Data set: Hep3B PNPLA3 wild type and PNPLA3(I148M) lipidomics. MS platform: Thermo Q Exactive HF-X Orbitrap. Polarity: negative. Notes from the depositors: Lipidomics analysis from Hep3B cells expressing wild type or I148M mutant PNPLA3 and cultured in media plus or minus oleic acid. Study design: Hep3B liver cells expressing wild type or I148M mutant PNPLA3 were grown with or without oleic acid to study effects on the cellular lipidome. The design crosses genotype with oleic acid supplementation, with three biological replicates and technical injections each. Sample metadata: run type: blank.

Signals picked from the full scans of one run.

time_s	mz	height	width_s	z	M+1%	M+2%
1467	215.0047	2.7e4	44	-	-	-
1467	705.5749	2.3e4	8	-	-	-
1468	782.6119	3.4e4	23	-	-	-
1468	201.9404	3.1e4	32	-	-	-
1468	733.7457	2.4e4	6	-	-	-
1469	650.6544	3.5e4	40	-	-	-
1469	549.5258	3.1e4	7	-	-	-
1469	229.1079	3.1e4	8	-	-	-
1469	774.6441	3.0e4	11	-	-	-
1469	831.6479	3.0e4	6	-	-	-
1469	309.1719	2.2e4	13	-	-	-
1470	624.8681	2.7e4	6	-	-	-
1470	215.1287	2.7e4	26	-	-	-
1470	630.4469	2.1e4	7	-	-	-
1470	243.1965	1.9e4	13	-	-	-
1471	451.4162	2.6e4	8	-	-	-
1471	482.3362	3.0e4	27	-	-	-
1471	816.5648	2.5e4	6	-	-	-
1472	427.3793	3.1e4	30	-	-	-
1472	643.5346	2.5e4	11	-	-	-
1473	1080.8614	3.7e4	21	-	-	-
1473	1008.9015	3.5e4	51	-	-	-
1473	215.0922	2.4e4	12	-	-	-
1473	257.1393	2.4e4	10	-	-	-
1473	539.4683	2.1e4	5	-	-	-
1473	285.2435	1.9e4	10	-	-	-
1473	563.4654	1.7e4	5	-	-	-
1474	401.9257	3.5e4	64	-	-	-
1474	585.3441	3.5e4	6	-	-	-
1474	458.3915	3.2e4	29	-	-	-
1474	593.4434	3.0e4	15	-	-	-
1474	566.9014	2.2e4	11	-	-	-
1474	506.9821	2.1e4	9	-	-	-
1475	386.9398	3.2e4	4	-	-	-
1475	718.5760	2.7e4	19	-	-	-
1475	780.7524	2.5e4	6	-	-	-
1475	233.1545	2.5e4	14	-	-	-
1475	299.2592	2.4e4	5	-	-	-
1476	317.9512	3.2e4	27	-	-	-
1476	1013.8786	3.1e4	14	-	-	-
1476	384.9493	2.8e4	9	-	-	-
1477	711.6536	3.5e4	10	-	-	-
1477	443.3729	3.2e4	24	-	-	-
1477	525.4518	3.0e4	31	-	-	-
1477	212.9052	2.9e4	7	-	-	-
1477	369.9658	1.6e4	6	-	-	-
1478	355.3221	2.9e4	23	-	-	-
1478	421.2269	2.9e4	6	-	-	-
1478	630.4466	2.6e4	18	-	-	-
1479	807.7799	2.7e4	23	-	-	-
1479	313.2750	2.5e4	7	-	-	-
1479	485.4032	2.2e4	4	-	-	-
1479	857.5739	2.9e4	8	-	-	-
1479	498.9157	2.0e4	5	-	-	-
1480	277.1447	3.5e4	23	-	-	-
1480	326.1876	3.3e4	36	-	-	-
1480	560.4437	2.3e4	4	-	-	-
1481	376.9037	2.8e4	8	-	-	-
1481	250.9812	2.4e4	9	-	-	-
1481	810.9098	2.2e4	8	-	-	-
1482	302.8309	3.2e4	14	-	-	-
1482	341.3062	3.1e4	17	-	-	-
1482	530.3104	2.8e4	13	-	-	-
1482	588.4746	2.7e4	10	-	-	-
1482	271.2282	2.7e4	23	-	-	-
1482	486.0031	2.4e4	13	-	-	-
1483	686.5093	3.7e4	42	-	-	-
1483	359.0707	3.3e4	27	-	-	-
1483	636.6389	3.1e4	4	-	-	-
1483	687.4855	2.8e4	19	-	-	-
1483	650.8682	2.8e4	12	-	-	-
1483	1045.8600	2.5e4	9	-	-	-
1483	451.4161	2.4e4	5	-	-	-
1484	816.6076	3.2e4	30	-	-	-
1484	512.4772	2.6e4	28	-	-	-
1484	209.9265	2.2e4	17	-	-	-
1484	689.4633	2.1e4	6	-	-	-
1484	289.2010	1.8e4	5	-	-	-
1485	479.4471	2.8e4	23	-	-	-
1485	608.6073	2.6e4	10	-	-	-
1486	257.2123	2.4e4	14	-	-	-
1486	226.9112	3.1e4	11	-	-	-
1486	239.1288	2.8e4	27	-	-	-
1486	535.4352	2.4e4	6	-	-	-
1487	477.3334	2.3e4	4	-	-	-
1487	299.2231	2.2e4	9	-	-	-
1488	1018.8409	3.6e4	50	-	-	-
1488	857.5728	3.1e4	14	-	-	-
1488	364.8802	2.9e4	21	-	-	-
1488	549.5256	2.9e4	8	-	-	-
1488	693.6538	2.9e4	12	-	-	-
1488	521.4940	2.8e4	13	-	-	-
1488	483.4690	2.6e4	11	-	-	-
1488	591.4972	2.3e4	5	-	-	-
1489	485.4031	3.2e4	5	-	-	-
1489	493.4631	3.1e4	13	-	-	-
1489	753.5759	2.7e4	13	-	-	-
1490	290.8659	3.6e4	11	-	-	-
1490	257.1762	3.1e4	12	-	-	-
1490	771.5776	2.9e4	7	-	-	-
1490	308.9162	2.8e4	15	-	-	-
1490	724.9136	2.8e4	9	-	-	-
1490	229.1081	2.6e4	16	-	-	-
1491	659.4541	3.6e4	53	-	-	-
1491	407.1693	3.6e4	21	-	-	-
1491	341.3062	3.1e4	9	-	-	-
1491	691.6975	2.9e4	14	-	-	-
1491	650.6554	2.9e4	7	-	-	-
1491	247.8195	2.1e4	8	-	-	-
1492	265.1481	3.6e4	13	-	-	-
1492	272.0193	2.9e4	6	-	-	-
1492	230.9860	2.5e4	14	-	-	-
1492	304.9143	2.4e4	11	-	-	-
1492	392.9561	2.2e4	10	-	-	-
1492	362.8756	2.0e4	9	-	-	-
1493	437.4004	3.3e4	19	-	-	-
1493	740.8482	3.0e4	11	-	-	-
1493	831.6468	2.9e4	9	-	-	-
1493	299.2593	2.8e4	14	-	-	-
1493	815.6469	2.7e4	7	-	-	-
1493	638.5947	2.7e4	14	-	-	-
1493	302.8331	2.6e4	20	-	-	-
1493	733.7446	2.2e4	7	-	-	-
1494	1080.8627	3.5e4	8	-	-	-
1494	384.9211	3.2e4	14	-	-	-
1494	701.6169	2.7e4	11	-	-	-
1494	630.8849	2.5e4	5	-	-	-
1494	225.8971	2.4e4	12	-	-	-
1494	690.9554	2.2e4	4	-	-	-
1494	705.5741	3.3e4	15	-	-	-
1494	598.5492	3.3e4	11	-	-	-
1494	330.0362	2.9e4	11	-	-	-
1495	823.6253	3.5e4	10	-	-	-
1495	472.4074	2.7e4	6	-	-	-
1495	309.1715	1.9e4	10	-	-	-
1496	705.7130	3.2e4	6	-	-	-
1496	862.5952	3.1e4	18	-	-	-
1496	226.9848	3.0e4	6	-	-	-
1496	271.2282	2.4e4	7	-	-	-
1496	376.9037	2.1e4	9	-	-	-
1497	678.5480	3.7e4	6	-	-	-
1497	797.6455	3.4e4	4	-	-	-
1497	718.5756	3.2e4	10	-	-	-
1497	535.4353	3.2e4	6	-	-	-
1497	615.5029	3.2e4	5	-	-	-
1497	207.0884	2.9e4	11	-	-	-
1497	294.9822	2.3e4	12	-	-	-
1497	522.9151	2.3e4	12	-	-	-
1498	613.5670	3.2e4	8	-	-	-
1498	585.3434	2.8e4	25	-	-	-
1498	443.3732	2.0e4	5	-	-	-
1499	204.0410	3.3e4	7	-	-	-
1499	643.5347	2.3e4	6	-	-	-
1500	249.0315	2.5e4	5	-	-	-
1502	201.9403	3.7e4	8	-	-	-
1502	503.8819	3.5e4	7	-	-	-
1502	297.9247	1.8e4	5	-	-	-
1502	854.8317	3.5e4	5	-	-	-
1502	507.8765	3.4e4	5	-	-	-
1502	393.8938	3.1e4	5	-	-	-
1502	575.8636	2.6e4	5	-	-	-
1502	760.8436	2.4e4	4	-	-	-
1502	420.9051	2.2e4	5	-	-	-
1502	674.8635	2.0e4	5	-	-	-
1502	538.8873	1.9e4	5	-	-	-
1502	668.8426	1.7e4	5	-	-	-
1503	488.8923	3.2e4	5	-	-	-
1503	398.8866	3.0e4	5	-	-	-
1503	532.8659	3.0e4	5	-	-	-
1503	692.8562	3.0e4	14	-	-	-
1503	475.8868	2.7e4	7	-	-	-
1503	508.9781	2.5e4	8	-	-	-
1503	322.9041	2.4e4	5	-	-	-
1503	412.8521	2.4e4	5	-	-	-
1503	210.9919	2.3e4	4	-	-	-
1503	202.0299	2.2e4	8	-	-	-
1503	317.9172	2.1e4	6	-	-	-
1503	315.8932	2.0e4	4	-	-	-
1503	612.8965	2.0e4	4	-	-	-
1503	266.9325	1.8e4	5	-	-	-
1503	275.0901	1.5e4	7	-	-	-
1504	628.8737	3.7e4	6	-	-	-
1504	476.9211	3.6e4	4	-	-	-
1504	712.8386	3.3e4	6	-	-	-
1504	644.8512	2.8e4	9	-	-	-
1504	696.8613	2.7e4	5	-	-	-
1504	466.8994	2.0e4	6	-	-	-
1504	218.9632	1.5e4	6	-	-	-
1504	544.9084	1.5e4	4	-	-	-
1504	534.8871	1.5e4	5	-	-	-
1504	401.8833	1.3e4	5	-	-	-
1505	229.9158	3.6e4	7	-	-	-
1505	306.9096	3.0e4	14	-	-	-
1505	246.9365	2.8e4	6	-	-	-
1505	602.8742	1.9e4	5	-	-	-
1507	246.0927	3.3e4	11	-	-	-
1507	280.8985	2.5e4	7	-	-	-
1507	289.1423	2.5e4	10	-	-	-
1507	622.8572	2.3e4	7	-	-	-
1507	232.0408	1.4e4	12	-	-	-
1508	535.7929	3.7e4	5	-	-	-
1508	285.9087	3.3e4	14	-	-	-
1508	361.8900	2.3e4	9	-	-	-
1508	344.9792	2.2e4	13	-	-	-
1508	467.7860	2.1e4	4	-	-	-
1509	543.7816	2.8e4	4	-	-	-
1509	554.8696	2.0e4	12	-	-	-
1509	774.8092	1.7e4	5	-	-	-
1510	638.8346	3.2e4	21	-	-	-
1510	418.8945	3.0e4	7	-	-	-
1510	204.9566	3.0e4	17	-	-	-
1510	486.8823	2.8e4	11	-	-	-
1510	507.7978	2.8e4	6	-	-	-
1510	319.8895	2.7e4	14	-	-	-
1510	700.8056	2.6e4	16	-	-	-
1510	239.9028	2.6e4	7	-	-	-
1510	392.8698	1.8e4	9	-	-	-
1510	706.8220	1.8e4	11	-	-	-
1510	465.7865	1.6e4	7	-	-	-
1510	229.8741	1.6e4	6	-	-	-
1510	656.8084	1.2e4	12	-	-	-
1511	258.8717	3.6e4	10	-	-	-
1511	237.0803	2.3e4	12	-	-	-
1511	288.9005	2.0e4	7	-	-	-
1512	220.9127	3.1e4	11	-	-	-
1512	240.7950	1.4e4	8	-	-	-
1512	616.8391	1.1e4	11	-	-	-
1512	341.1454	1.1e4	10	-	-	-
1512	327.8810	7.2e3	5	-	-	-
1513	226.9178	1.8e4	14	-	-	-
1513	242.7927	1.7e4	7	-	-	-
1513	244.7905	1.1e4	7	-	-	-
1513	226.9112	1.1e4	11	-	-	-
1513	238.7564	9.9e3	9	-	-	-
1513	278.7117	8.7e3	13	-	-	-
1513	310.7804	7.3e3	5	-	-	-
1514	230.9557	3.1e4	20	-	-	-
1514	588.8200	1.6e4	21	-	-	-
1514	674.8056	1.2e4	18	-	-	-
1514	222.9110	1.2e4	11	-	-	-
1514	224.9132	1.1e4	15	-	-	-
1514	454.8405	1.0e4	8	-	-	-
1514	408.8728	8.7e3	15	-	-	-
1514	256.8317	8.4e3	16	-	-	-
1514	225.1131	7.7e3	26	-	-	-
1514	762.7766	7.7e3	7	-	-	-
1515	520.8320	2.0e4	18	-	-	-
1515	452.8450	2.0e4	15	-	-	-
1515	564.8302	1.7e4	11	-	-	-
1515	476.8602	1.6e4	20	-	-	-
1515	340.8596	1.2e4	13	-	-	-
1515	768.7936	1.1e4	20	-	-	-
1515	218.9763	7.3e3	20	-	-	-
1515	460.8572	6.9e3	20	-	-	-
1515	203.0545	6.7e3	13	-	-	-
1515	506.8518	6.7e3	7	-	-	-
1515	586.8214	6.6e3	16	-	-	-
1515	449.8473	6.6e3	6	-	-	-
1515	297.2437	6.5e3	10	-	-	-
1516	256.9551	3.5e4	27	-	-	-
1516	632.8182	2.5e4	15	-	-	-
1516	342.8550	1.2e4	10	-	-	-
1516	582.8031	8.5e3	10	-	-	-
1516	592.8379	7.8e3	47	-	-	-
1516	250.8473	6.5e3	19	-	-	-
1516	346.0867	6.2e3	20	-	-	-
1517	214.8928	1.1e4	20	-	-	-
1518	624.7913	7.2e3	14	-	-	-
1519	502.0269	2.0e4	50	-	-	-
1519	456.8627	7.1e3	47	-	-	-
1520	203.9363	1.8e4	28	-	-	-
1520	650.7909	1.1e4	15	-	-	-
1520	414.8899	7.6e3	35	-	-	-
1520	692.7793	7.0e3	14	-	-	-
1520	248.8495	6.5e3	32	-	-	-
1521	243.4963	1.9e4	56	-	-	-
1521	202.9180	1.0e4	15	-	-	-
1521	243.9925	6.5e3	45	-	-	-
1522	222.8990	1.5e4	44	-	-	-
1523	249.0992	6.5e3	48	-	-	-
1525	488.0001	1.9e4	98	-	-	-
1525	488.9935	7.5e3	57	-	-	-
1528	612.8351	1.4e4	34	-	-	-
1528	214.5049	1.1e4	7	-	-	-
1530	387.1032	6.4e3	26	-	-	-
1531	214.5101	1.2e4	20	-	-	-
1532	252.9806	7.0e3	39	-	-	-
1532	333.0957	6.6e3	21	-	-	-
1534	748.8096	6.7e3	34	-	-	-
1536	526.8494	9.5e3	46	-	-	-
1540	712.8393	6.5e3	16	-	-	-
1540	263.8045	6.2e3	66	-	-	-
1548	482.8772	1.1e4	49	-	-	-
1551	250.9648	6.8e3	30	-	-	-
1563	214.5070	8.6e3	10	-	-	-
1565	712.8397	6.6e3	36	-	-	-
1565	398.9128	6.6e3	30	-	-	-
1567	585.3437	6.4e3	44	-	-	-
1573	214.5125	1.1e4	15	-	-	-
1573	466.9004	6.7e3	45	-	-	-
1574	634.8261	6.5e3	32	-	-	-
1578	499.1568	6.7e3	44	-	-	-
1579	387.1032	6.8e3	68	-	-	-
1580	286.9510	6.8e3	34	-	-	-
1581	257.1032	6.5e3	55	-	-	-
1583	245.1395	8.3e3	6	-	-	-
1586	300.9747	7.1e3	60	-	-	-
1591	217.1075	6.5e3	9	-	-	-
1593	214.5104	1.4e4	21	-	-	-
1595	239.9030	6.4e3	21	-	-	-
1611	634.8264	6.6e3	70	-	-	-
1612	309.1726	6.8e3	133	-	-	-
1613	341.1963	6.2e3	56	-	-	-
1624	359.0713	7.5e3	22	-	-	-
1625	214.5116	1.3e4	7	-	-	-
1628	255.1603	7.4e3	9	-	-	-
1630	656.8859	6.2e3	31	-	-	-
1637	269.1033	6.2e3	20	-	-	-
1638	245.1394	6.2e3	53	-	-	-
1641	536.8847	6.3e3	57	-	-	-
1643	241.1444	7.3e3	9	-	-	-
1648	231.0874	6.4e3	124	-	-	-
1649	214.5174	8.2e3	6	-	-	-
1653	389.1196	6.5e3	78	-	-	-
1667	252.9804	6.5e3	29	-	-	-
1668	214.5143	1.2e4	44	-	-	-
1668	570.8473	6.3e3	33	-	-	-
1672	315.1816	6.6e3	129	-	-	-
1676	255.1601	6.6e3	45	-	-	-
1683	245.1394	7.3e3	33	-	-	-
1689	214.5191	1.1e4	13	-	-	-
1689	273.1346	6.4e3	37	-	-	-
1691	332.9221	6.9e3	18	-	-	-
1693	257.9191	6.5e3	16	-	-	-
1715	255.7705	6.2e3	12	-	-	-
1716	570.8468	6.3e3	8	-	-	-
